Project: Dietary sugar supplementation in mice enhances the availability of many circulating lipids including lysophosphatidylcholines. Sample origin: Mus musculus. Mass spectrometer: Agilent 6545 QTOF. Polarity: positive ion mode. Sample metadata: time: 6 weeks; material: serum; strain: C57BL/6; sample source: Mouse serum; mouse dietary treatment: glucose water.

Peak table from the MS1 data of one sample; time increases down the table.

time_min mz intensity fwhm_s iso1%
1.87 280.3 5.5e2 16 -
1.87 1342.7 2.5e2 5 -
1.87 175.1 7.6e2 9 -
1.87 209.2 3.5e2 11 -
1.87 1474.7 3.5e2 14 -
1.88 373.2 8.9e2 4 -
1.88 240.2 5.5e2 3 -
1.88 166.1 4.3e2 5 -
1.88 880.8 3.1e2 5 -
1.89 368.3 1.2e3 8 -
1.89 200.2 7.1e2 4 -
1.89 261.1 5.3e2 2 -
1.89 704.9 4.7e2 14 -
1.89 512.3 4.4e2 4 -
1.89 244.2 4.2e2 3 -
1.89 390.9 2.8e2 7 -
1.90 351.2 1.2e3 7 -
1.90 236.2 3.8e2 2 -
1.90 223.2 2.8e2 4 -
1.91 660.4 7.3e2 2 -
1.91 219.1 4.8e2 9 -
1.91 668.5 4.4e2 2 -
1.92 163.1 9.3e2 7 -
1.92 467.3 4.1e2 3 -
1.93 508.2 1.3e3 6 -
1.93 490.3 8.2e2 3 -
1.93 514.4 6.4e2 9 -
1.93 533.3 5.4e2 9 -
1.93 804.5 3.0e2 4 -
1.93 444.3 2.8e2 5 -
1.94 505.3 1.4e3 6 29
1.94 246.2 1.4e3 6 -
1.94 223.2 4.0e2 2 -
1.94 428.1 3.5e2 7 -
1.94 1496.6 3.4e2 7 -
1.94 233.1 3.0e2 4 -
1.95 193.1 9.8e2 11 -
1.95 622.4 9.0e2 4 48
1.95 391.2 4.7e2 7 -
1.96 446.3 1.5e3 9 40
